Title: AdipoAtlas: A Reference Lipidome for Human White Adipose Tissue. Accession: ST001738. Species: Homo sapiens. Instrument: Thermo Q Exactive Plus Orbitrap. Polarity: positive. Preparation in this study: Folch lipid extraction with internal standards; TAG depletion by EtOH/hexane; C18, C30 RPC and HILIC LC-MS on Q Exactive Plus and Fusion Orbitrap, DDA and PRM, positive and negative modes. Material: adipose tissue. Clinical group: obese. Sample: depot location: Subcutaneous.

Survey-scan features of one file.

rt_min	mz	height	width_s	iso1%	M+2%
1.26	454.301	5.1e5	15	-	-
1.26	447.348	4.9e5	10	-	-
1.26	383.288	4.3e5	8	-	-
1.26	446.296	4.2e5	9	-	-
1.26	491.834	4.2e5	15	-	-
1.26	345.226	3.6e5	11	-	-
1.26	291.070	3.6e5	6	-	-
1.26	230.212	3.5e5	7	-	-
1.26	489.860	3.3e5	7	-	-
1.26	330.337	2.8e5	6	-	-
1.26	468.763	2.4e5	7	-	-
1.27	455.249	6.6e5	18	-	-
1.27	392.247	3.2e5	5	-	-
1.27	412.291	3.1e5	11	-	-
1.27	481.817	2.9e5	9	-	-
1.27	374.579	2.5e5	4	-	-
1.27	286.201	2.3e5	3	-	-
1.27	436.309	1.8e6	11	47	-
1.27	163.098	1.7e6	3	-	-
1.27	365.157	9.6e5	12	23	-
1.27	301.266	6.7e5	10	-	-
1.27	855.587	3.4e5	8	-	-
1.27	214.084	3.1e5	16	-	-
1.28	185.129	1.7e6	13	-	-
1.28	962.626	8.6e5	16	-	-
1.28	966.695	7.7e5	10	58	-
1.28	279.155	7.4e5	15	-	-
1.28	183.078	7.0e5	9	-	-
1.28	489.359	6.7e5	12	-	-
1.28	820.600	4.8e5	10	-	-
1.28	313.186	4.2e5	13	-	-
1.28	995.730	4.0e5	12	-	-
1.28	997.745	3.9e5	10	-	-
1.29	380.229	1.5e6	5	20	-
1.29	272.186	1.3e6	5	-	-
1.29	700.986	8.6e5	19	-	-
1.29	476.315	4.2e5	16	-	-
1.29	341.181	4.2e5	23	-	-
1.29	289.249	3.0e5	4	-	-
1.29	218.139	2.9e5	4	-	-
1.29	227.164	2.4e5	5	-	-
1.30	255.159	1.3e6	6	-	-
1.30	266.173	1.2e6	5	-	-
1.30	268.104	1.1e6	11	-	-
1.30	462.837	1.1e6	12	40	-
1.30	278.190	8.3e5	9	-	-
1.30	350.187	8.1e5	10	-	-
1.30	492.808	4.9e5	7	-	-
1.30	985.709	4.1e5	13	-	-
1.30	478.234	3.4e5	17	-	-
1.31	348.211	2.0e6	7	23	-
1.31	330.212	1.1e6	13	-	-
1.31	476.351	1.0e6	13	-	-
1.31	474.281	5.7e5	20	-	-
1.31	385.207	4.0e5	18	-	-
1.31	433.332	3.5e5	15	-	-
1.31	271.092	3.2e5	9	-	-
1.31	998.757	3.2e5	15	-	-
1.31	945.659	2.6e5	5	-	-
1.31	982.690	2.6e5	13	-	-
1.32	412.309	4.8e5	10	-	-
1.32	750.529	4.5e5	26	48	-
1.32	956.711	4.3e5	14	67	-
1.32	499.391	3.8e5	4	-	-
1.32	429.301	3.5e5	11	-	-
1.32	285.170	2.9e5	3	-	-
1.32	237.149	2.8e5	6	-	-
1.32	192.160	2.7e5	20	-	-
1.32	339.345	2.7e5	20	-	-
1.33	462.335	2.5e6	12	-	-
1.33	940.679	4.6e5	9	-	-
1.33	553.383	4.4e5	17	-	-
1.33	191.180	4.1e5	4	-	-
1.33	187.097	2.7e5	6	-	-
1.33	974.192	2.3e5	6	-	-
1.33	251.201	1.7e6	5	20	-
1.33	246.170	1.6e6	7	-	-
1.33	476.816	3.7e5	11	-	-
1.33	214.095	2.6e5	12	-	-
1.34	986.721	2.5e6	13	70	23
1.34	477.231	1.4e6	18	-	-
1.34	984.705	7.5e5	10	-	-
1.34	795.574	6.0e5	14	-	-
1.34	996.742	5.8e5	10	-	-
1.34	963.630	5.5e5	12	-	-
1.34	461.327	3.3e5	6	-	-
1.34	251.125	2.9e5	8	-	-
1.34	444.244	2.9e5	20	-	-
1.34	154.098	2.4e5	4	-	-
1.34	660.471	2.4e5	5	-	-
1.34	398.342	2.3e5	16	-	-
1.35	488.799	1.4e6	12	-	-
1.35	548.328	1.4e6	11	25	-
1.35	878.605	1.3e6	11	42	-
1.35	416.228	1.2e6	8	22	-
1.35	722.497	1.1e6	30	-	-
1.35	958.690	9.3e5	10	-	-
1.35	426.324	9.1e5	10	43	-
1.35	947.730	8.3e5	11	-	-
1.35	736.513	8.3e5	26	39	-
